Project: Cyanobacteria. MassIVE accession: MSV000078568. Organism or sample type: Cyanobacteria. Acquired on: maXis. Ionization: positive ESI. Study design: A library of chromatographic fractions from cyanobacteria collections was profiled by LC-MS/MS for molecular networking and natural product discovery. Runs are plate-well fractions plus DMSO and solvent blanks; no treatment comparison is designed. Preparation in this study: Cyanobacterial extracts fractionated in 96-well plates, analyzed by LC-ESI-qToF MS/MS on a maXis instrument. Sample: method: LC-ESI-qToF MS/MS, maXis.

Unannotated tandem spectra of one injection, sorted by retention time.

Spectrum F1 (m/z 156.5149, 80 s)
strong (>30%): 116.006 146.007 106.999 137.001 97.995
medium (5-30%): 125.008 98.992 113.968 99.993 155.001 116.976 97.934 133.030 90.994 154.949 61.901 106.960 117.005

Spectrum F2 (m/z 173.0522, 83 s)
strong (>30%): 116.006 97.995 107.000 146.007 137.001
medium (5-30%): 125.009 134.977 132.004 98.056
weak (<5%): 135.006 114.992 143.976 134.953 152.988 147.005 111.057 130.008 158.003

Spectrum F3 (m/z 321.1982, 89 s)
strong (>30%): 162.974 180.984 240.990
medium (5-30%): 163.974 198.996 241.990 242.988 258.996 246.929 261.000 149.973 241.039 164.969 177.129 166.933 245.932 240.027 251.146

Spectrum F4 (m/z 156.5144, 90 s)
strong (>30%): 107.000 116.005 146.007 97.995
medium (5-30%): 137.003 117.004 125.015 107.999 113.963 108.995 129.987 106.844 139.003 98.995 103.919 134.984 138.000 116.963

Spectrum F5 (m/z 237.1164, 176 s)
strong (>30%): 235.131 177.121 181.099 161.093 218.182 150.948 160.055
medium (5-30%): 138.032 141.093 148.997 163.144 133.065 152.955 205.081 165.097 227.273 221.158 118.918

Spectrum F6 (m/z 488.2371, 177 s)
strong (>30%): 255.120
medium (5-30%): 256.124 204.094
weak (<5%): 303.212 197.071 257.042 183.081 249.034 426.178 203.821 150.040 171.113 220.106 333.115 185.938 421.175 429.116 259.098

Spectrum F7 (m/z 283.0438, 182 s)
strong (>30%): 239.088 281.100 281.133 281.173
medium (5-30%): 205.131 205.085 263.165 265.181 199.163 124.086 175.142 121.105 133.026 193.016 129.064 271.131 160.050 173.037

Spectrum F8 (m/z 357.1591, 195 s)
strong (>30%): 355.178 279.059 339.195 261.056 135.126 241.109 272.122 288.935 237.119 281.137 223.145 255.101 157.068 168.084 195.010 287.165 131.083 168.970

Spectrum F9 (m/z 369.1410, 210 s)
strong (>30%): 367.239 265.141 327.164 191.067 227.090 243.140 331.195 206.097 187.054 289.174 158.803 231.100 147.122 249.247 96.877 211.106 284.137 165.056

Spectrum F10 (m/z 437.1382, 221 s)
strong (>30%): 435.241 217.128 203.040 233.118 293.089 357.205 252.133 186.055 339.186 391.218 201.007 338.124 237.127 387.257 291.112 171.032 119.088 233.080

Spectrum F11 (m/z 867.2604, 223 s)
strong (>30%): 453.168
medium (5-30%): 454.172 455.168 437.194 438.199
weak (<5%): 456.173 439.200 305.128 607.396 375.097 211.141 237.081 289.747 453.066 521.180

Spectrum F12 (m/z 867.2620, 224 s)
strong (>30%): 453.167
medium (5-30%): 454.170 455.165 437.193
weak (<5%): 438.186 456.172 637.188 119.085 363.157 425.254

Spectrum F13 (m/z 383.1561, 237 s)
strong (>30%): 381.263 241.103 265.146 287.158 255.116 295.195
medium (5-30%): 381.222 282.192 362.751 305.167 381.351 193.052 353.173 139.014 132.128 241.084 317.169 247.162

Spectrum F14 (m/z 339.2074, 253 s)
strong (>30%): 337.232
medium (5-30%): 337.104 337.192 277.136 323.160 323.198 283.209 319.172 187.109 298.153 81.060 261.116 281.183 229.121 141.053 208.073 301.225 149.103

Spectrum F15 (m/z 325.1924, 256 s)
strong (>30%): 323.217 208.070 154.997 163.159 309.145 95.095 113.098 141.124 247.178 180.083 110.958 212.959 273.183 323.088 219.098 309.254 200.032 129.067

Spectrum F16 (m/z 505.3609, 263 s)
strong (>30%): 487.409 265.211 349.314 109.103 149.134 279.224 163.146 389.296 488.416 133.103 362.319 350.307 95.092 209.121 397.259 417.204 441.408 368.088

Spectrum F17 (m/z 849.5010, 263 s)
strong (>30%): 579.392 309.176 327.186 291.163 580.396
medium (5-30%): 310.181 292.164 328.198 345.200 601.378 334.122 196.013 221.116 311.191 579.515 161.020 705.356 211.060

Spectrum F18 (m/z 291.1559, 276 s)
strong (>30%): 289.127 289.202 147.114 275.195 273.212 273.187 247.133 145.104 191.111 105.072 146.115 121.103 185.049 149.026 256.174 174.104 131.087 213.133

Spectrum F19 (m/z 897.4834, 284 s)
strong (>30%): 611.384 325.169 229.077 307.159 612.384 211.065
medium (5-30%): 479.263 343.178 247.087 383.176 239.095 331.180 575.355 344.183 257.108 275.120 308.162 613.386

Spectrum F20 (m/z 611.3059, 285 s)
strong (>30%): 307.160 325.170 229.075 343.179 211.064 247.086
medium (5-30%): 325.236 326.169 257.106 275.117 239.097 308.154 212.069 383.176 261.102 211.103 479.271 480.279

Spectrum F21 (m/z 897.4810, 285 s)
strong (>30%): 611.383 325.171 211.064 229.076 307.160 479.268 612.388 343.179
medium (5-30%): 247.086 257.108 326.173 480.270 331.186 613.386 361.188 575.359 383.173 507.302

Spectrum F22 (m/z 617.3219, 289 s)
strong (>30%): 331.185
medium (5-30%): 332.190 313.174 309.206 145.022 333.204 217.082 116.993
weak (<5%): 205.081 229.078 188.080 315.192 246.157 310.200 314.185 307.154 334.205 131.008

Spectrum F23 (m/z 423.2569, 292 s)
strong (>30%): 405.299 251.199 309.207 155.108
medium (5-30%): 388.288 389.296 387.286 235.210 406.305 217.199 205.194 352.272 207.099 310.204 233.189 145.995 241.158 159.122

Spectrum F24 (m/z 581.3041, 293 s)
strong (>30%): 291.193 292.197
medium (5-30%): 313.176 310.203 293.201 309.204 208.100 275.199 314.175 325.160 207.097 561.360 307.156
weak (<5%): 423.163 131.085 167.078 217.069 341.138

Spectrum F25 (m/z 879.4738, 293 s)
strong (>30%): 325.170 343.179 593.371 307.157 479.265 594.379 575.361 326.172 313.177
medium (5-30%): 308.160 599.385 480.269 576.367 595.378 463.292 344.182 597.348 367.203

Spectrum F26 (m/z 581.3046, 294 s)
strong (>30%): 291.193 292.196
medium (5-30%): 313.176 293.199 309.202 310.203 207.101 294.204
weak (<5%): 208.103 331.183 465.280 578.406 211.065 109.110 251.207 314.179 307.152 423.168

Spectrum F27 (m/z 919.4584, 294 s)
strong (>30%): 633.362 325.167 343.179 501.247 313.178 349.167 229.078 211.064 307.156 634.369 331.161 479.266 639.379 615.359 635.367 611.377 347.156 314.177

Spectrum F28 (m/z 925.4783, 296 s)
strong (>30%): 639.383 331.185 229.083 640.386
medium (5-30%): 313.175 922.010 217.082 355.187 314.180 641.390 357.153 349.171 353.165 325.172 635.383 308.163 247.084 611.393

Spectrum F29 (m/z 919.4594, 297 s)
strong (>30%): 633.366 634.368 325.172 229.079 405.161 501.253 211.065 637.346 349.173 313.177 347.163 307.163 247.083 367.175 423.209
medium (5-30%): 343.177 639.377 251.061

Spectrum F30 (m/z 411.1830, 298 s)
strong (>30%): 279.157 211.064 229.076 309.202 331.180 310.207 343.177 307.160 333.208 325.165 248.136 207.100 203.060 213.083 326.182
medium (5-30%): 311.218 247.085 165.094

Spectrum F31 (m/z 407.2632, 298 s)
strong (>30%): 309.203
medium (5-30%): 207.099 229.076 310.203 405.313 325.171 211.070 151.037 217.081 226.769 168.850 135.120 331.187 313.175 247.092 212.160 257.150 289.167

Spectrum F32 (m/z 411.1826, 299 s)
strong (>30%): 325.169 229.074 309.204 331.186 211.063 310.210 269.140 307.158 207.100 279.152 211.095 239.045 230.072 308.159 333.200 343.183
medium (5-30%): 247.084 271.134

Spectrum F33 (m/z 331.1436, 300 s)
strong (>30%): 229.080 247.131 204.113 217.082
medium (5-30%): 325.168 230.083 307.159 313.174 315.190 155.105 274.041 207.096 135.082 179.032 233.114 303.213 188.083 236.096

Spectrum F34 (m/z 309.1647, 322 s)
strong (>30%): 207.099
medium (5-30%): 208.103 149.094 179.069 291.192 166.095 277.223
weak (<5%): 137.094 307.195 252.200 233.184 243.118 250.215 150.095 155.111 195.099 94.123 128.092

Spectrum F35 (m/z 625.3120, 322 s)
strong (>30%): 291.193 567.575 205.087 577.311 209.136 257.102 195.103 298.019 319.207 330.201 487.139 187.068 153.127 307.149 366.193 520.239 173.128 326.214

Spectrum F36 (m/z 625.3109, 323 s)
strong (>30%): 577.145 388.111 291.188 134.004 341.194 201.089 301.140 95.052 295.192 593.169 343.215 355.204 344.876 570.923 421.151 231.213 227.117 247.082

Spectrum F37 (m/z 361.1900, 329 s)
strong (>30%): 359.215 325.226 299.053 204.882 158.971 180.029 253.218 219.115 287.198 279.171 289.973 188.115 312.263 127.007 245.008 161.134 242.107 191.179

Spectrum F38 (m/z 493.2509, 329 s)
strong (>30%): 288.924 345.212 490.374 165.022 151.007 287.231 259.899 261.135 474.170 167.207 171.120 348.280 242.281 155.064 244.130 417.155 149.096 302.764

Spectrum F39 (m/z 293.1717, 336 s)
strong (>30%): 277.217 291.192 160.131 161.132 179.142 125.090 139.109 165.128
medium (5-30%): 195.139 273.217 171.098 149.140 211.063 232.037 102.020 151.111 142.083 215.053

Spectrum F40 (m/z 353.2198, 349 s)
strong (>30%): 351.180 319.201 337.209 223.099 239.043 167.043 159.012 237.053 201.058 174.963 320.197 197.085 209.030 294.215 240.044 122.070 176.150 214.089

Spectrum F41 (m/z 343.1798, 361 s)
strong (>30%): 325.215 341.206
medium (5-30%): 145.105 240.234 341.271 123.137 205.881 204.077 137.064 179.108 173.134 254.224 258.189 247.063 299.898 129.067 223.146 209.134

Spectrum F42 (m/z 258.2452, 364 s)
strong (>30%): 256.302 207.179 173.131
medium (5-30%): 171.126 193.885 142.124 256.166 137.132 125.099 178.993 244.953 240.279 157.168 168.030 173.053 187.936 217.114 185.060

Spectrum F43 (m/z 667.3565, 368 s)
strong (>30%): 239.095 353.200 257.107 371.208 335.192 535.326
medium (5-30%): 439.230 354.205 275.116 631.424 336.198 258.109 280.128 289.130 359.213 319.195 353.274 381.228

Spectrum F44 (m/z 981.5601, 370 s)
strong (>30%): 353.201 667.443 257.106 239.095 535.329 335.189 668.446 371.210 439.238 275.117
medium (5-30%): 354.204 359.218 336.192 372.212 669.451 258.107 536.334 440.245

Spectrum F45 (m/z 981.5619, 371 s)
strong (>30%): 353.199 667.443 335.188 257.105 239.097 668.449 535.326 371.212 275.118 439.239
medium (5-30%): 359.220 669.448 354.202 240.098 258.111 673.461 372.215 336.188

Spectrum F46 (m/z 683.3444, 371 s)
strong (>30%): 235.135 335.222 366.286 371.163 413.134 568.374 369.251 333.127 352.808 172.112 246.129 424.222 441.260 239.105 348.229 139.035 257.075 363.113

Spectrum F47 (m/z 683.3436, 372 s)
strong (>30%): 239.099 371.164 257.104 119.086 375.248 255.119 354.155 424.406 272.076 255.068 359.221 149.934 176.988 365.193 580.626 367.207 371.248 261.152

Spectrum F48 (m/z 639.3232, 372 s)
strong (>30%): 321.206 235.134 337.237 307.158 335.188 553.297 209.085 82.012 354.209 221.122 257.110 338.242 636.461 170.094 171.066 323.092 407.354 310.217

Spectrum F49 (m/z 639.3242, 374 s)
strong (>30%): 337.233 320.227 341.209 321.238 553.309 215.090 319.221 353.204 385.108 636.387 235.132 324.217 637.311 349.088 490.249 224.874 237.141 381.061

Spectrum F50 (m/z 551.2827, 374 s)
strong (>30%): 271.152 158.023 258.299 273.154 382.091 303.199 157.021 257.108 350.089 199.095 195.168 279.053 91.051 389.129 210.005 239.093 187.083 535.632

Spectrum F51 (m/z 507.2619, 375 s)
strong (>30%): 376.932 505.233 303.276 189.133 195.956 289.169 381.184 335.184 223.063 365.202 406.204 194.122 260.141 350.175 303.199 388.195 227.130 309.195

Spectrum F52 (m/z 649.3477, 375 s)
strong (>30%): 337.236
medium (5-30%): 235.132 335.190 338.240 353.199 371.208 177.123 236.137 631.411 319.222
weak (<5%): 535.332 354.200 207.101 375.191 194.122 149.095 320.228 339.245

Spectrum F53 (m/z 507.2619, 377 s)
strong (>30%): 199.063 398.313 389.223 490.112 223.113 422.234 256.306 195.135 335.193 347.317 155.092 280.244 337.218 200.010 371.234 142.057 171.065 193.097

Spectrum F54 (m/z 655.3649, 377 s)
strong (>30%): 337.235 338.238 341.203
medium (5-30%): 235.130 339.243 177.126 236.136 319.220 359.221 340.238
weak (<5%): 342.212 345.201 261.043 206.821 178.129 259.129 273.108 204.863

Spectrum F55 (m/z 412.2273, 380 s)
strong (>30%): 337.235
medium (5-30%): 185.081 338.238 235.132 394.263 240.139 269.175 369.168 289.087 355.253 145.986 212.105 161.127 410.315 128.963 167.092 201.106 239.093

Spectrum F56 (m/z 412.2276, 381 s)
strong (>30%): 337.233 185.083 269.173
medium (5-30%): 298.174 394.269 217.064 324.185 299.182 235.132 410.263 268.166 195.101 177.128 409.378 375.229 249.238 229.043 331.205

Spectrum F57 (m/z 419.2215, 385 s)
strong (>30%): 307.223 319.223 337.235 353.198 208.102 320.231
medium (5-30%): 371.213 321.241 338.241 339.236 207.106 240.101 251.812 325.221 155.112 159.123 183.141 293.137

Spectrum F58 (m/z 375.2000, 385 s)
strong (>30%): 307.222 122.096 372.288 373.292 235.193 203.109 274.183
medium (5-30%): 105.069 373.238 353.203 178.121 150.090 91.028 345.285 246.154 337.091 303.168 205.091

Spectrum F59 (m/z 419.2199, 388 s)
strong (>30%): 319.223 359.213 417.046 338.235 350.001 320.220 207.121 254.267 403.175 353.202 246.967 205.197 206.093 225.066 241.027 307.224 339.068 217.027

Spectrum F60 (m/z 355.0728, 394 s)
strong (>30%): 321.243 275.122 333.245 353.254 297.043 158.106 199.067 221.172 229.074 198.219 211.068 335.188 247.080 285.093 352.141 352.186 353.202 223.120
